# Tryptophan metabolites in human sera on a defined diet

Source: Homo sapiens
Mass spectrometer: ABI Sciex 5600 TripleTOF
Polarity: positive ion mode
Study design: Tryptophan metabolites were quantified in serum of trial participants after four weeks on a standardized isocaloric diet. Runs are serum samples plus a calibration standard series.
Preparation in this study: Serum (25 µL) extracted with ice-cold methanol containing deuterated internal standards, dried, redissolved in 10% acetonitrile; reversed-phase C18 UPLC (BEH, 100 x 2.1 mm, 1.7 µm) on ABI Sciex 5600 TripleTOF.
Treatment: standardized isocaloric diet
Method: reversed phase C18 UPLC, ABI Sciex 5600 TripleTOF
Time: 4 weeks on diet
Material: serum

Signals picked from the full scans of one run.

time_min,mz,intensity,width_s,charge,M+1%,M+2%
12.92,197.175,7.0e2,11,-,-,-
12.92,213.171,5.6e2,18,-,-,-
12.92,370.303,5.6e2,51,2,51,-
12.92,198.172,4.8e2,11,-,-,-
12.92,456.409,4.4e2,9,-,-,-
12.92,495.316,3.8e2,11,-,-,-
12.92,215.206,3.7e2,18,-,-,-
12.92,351.257,3.5e2,39,-,-,-
12.92,455.322,3.4e2,21,-,-,-
12.92,293.208,3.2e2,39,-,-,-
12.92,378.292,3.1e2,23,-,-,-
12.92,396.290,3.0e2,14,-,-,-
12.92,153.142,2.9e2,28,-,-,-
12.92,130.062,2.7e2,53,-,-,-
12.92,247.197,2.6e2,18,-,-,-
12.92,279.124,2.4e2,14,-,-,-
12.92,446.324,2.3e2,18,-,-,-
12.92,323.186,2.2e2,34,-,-,-
12.92,327.117,1.7e2,57,-,-,-
12.92,316.261,1.5e2,23,-,-,-
12.92,171.160,1.4e2,25,-,-,-
12.96,351.325,1.0e3,25,-,-,-
12.96,380.292,5.5e2,25,-,-,-
12.96,368.386,4.0e2,23,-,-,-
12.96,374.275,3.3e2,18,-,-,-
12.96,320.259,2.9e2,16,-,-,-
12.96,379.791,2.7e2,30,-,-,-
12.96,299.176,2.3e2,11,-,-,-
12.96,382.247,1.7e2,14,-,-,-
12.96,332.259,1.5e2,23,-,-,-
13.00,147.129,1.1e2,14,-,-,-
13.03,171.118,1.0e3,9,-,-,-
13.03,163.127,8.0e2,11,-,-,-
13.03,203.201,6.1e2,9,-,-,-
13.03,375.335,6.1e2,14,-,-,-
13.03,297.294,5.4e2,16,-,-,-
13.03,177.146,5.2e2,18,-,-,-
13.03,296.255,4.9e2,21,-,-,-
13.03,234.117,2.8e2,16,-,-,-
13.03,135.129,2.7e2,21,-,-,-
13.03,359.335,1.8e2,28,-,-,-
13.03,385.229,1.5e2,14,-,-,-
13.07,254.276,1.1e3,16,-,-,-
13.07,294.276,1.1e3,44,-,-,-
13.07,295.225,7.6e2,12,-,-,-
13.07,209.213,6.2e2,9,-,-,-
13.07,493.380,6.2e2,11,-,-,-
13.07,465.305,5.7e2,9,-,-,-
13.07,445.372,4.8e2,16,-,-,-
13.07,463.404,3.7e2,16,-,-,-
13.07,355.300,3.7e2,14,-,-,-
13.07,333.246,3.5e2,25,-,-,-
13.07,407.376,3.3e2,14,-,-,-
13.07,295.273,3.2e2,18,-,-,-
13.07,273.200,2.9e2,28,-,-,-
13.07,277.209,2.6e2,32,-,-,-
13.07,241.279,2.4e2,143,-,-,-
13.07,137.145,2.1e2,11,-,-,-
13.07,270.310,1.7e2,44,-,-,-
13.07,271.221,1.5e2,23,-,-,-
13.07,151.126,1.3e2,18,-,-,-
13.11,385.304,1.1e3,9,-,-,-
13.11,414.320,9.4e2,18,-,-,-
13.11,290.244,9.0e2,12,-,-,-
13.11,429.362,6.2e2,14,-,-,-
13.11,384.283,5.6e2,18,-,-,-
13.11,335.262,4.9e2,48,-,-,-
13.11,352.288,3.7e2,30,-,-,-
13.11,269.207,3.2e2,51,-,-,-
13.11,354.304,2.1e2,21,-,-,-
13.11,381.358,1.9e2,9,-,-,-
13.11,264.226,1.6e2,9,-,-,-
13.11,375.261,1.2e2,14,-,-,-
13.11,324.222,1.2e2,21,-,-,-
13.15,249.212,8.7e2,14,-,-,-
13.15,291.191,4.9e2,14,-,-,-
13.15,296.218,2.4e2,23,-,-,-
13.15,347.200,2.0e2,21,-,-,-
13.19,381.279,9.7e2,16,-,-,-
13.19,285.237,8.1e2,12,-,-,-
13.19,331.251,5.0e2,9,-,-,-
13.19,492.369,4.2e2,28,-,-,-
13.19,436.395,3.5e2,28,-,-,-
13.19,111.127,3.3e2,18,-,-,-
13.19,199.191,3.1e2,46,-,-,-
13.19,467.437,2.2e2,16,-,-,-
13.19,359.339,2.2e2,18,-,-,-
13.19,455.364,1.6e2,21,-,-,-
13.19,435.328,1.6e2,28,-,-,-
13.19,191.200,1.4e2,32,-,-,-
13.19,409.272,1.3e2,11,-,-,-
13.23,243.186,1.1e3,9,-,-,-
13.23,219.198,7.1e2,11,-,-,-
13.23,447.335,5.8e2,7,-,-,-
13.23,369.284,5.5e2,18,-,-,-
13.23,359.265,5.1e2,21,-,-,-
13.23,237.173,4.0e2,14,-,-,-
13.23,282.277,4.0e2,9,-,-,-
13.23,293.244,3.7e2,25,-,-,-
13.23,313.185,3.2e2,34,-,-,-
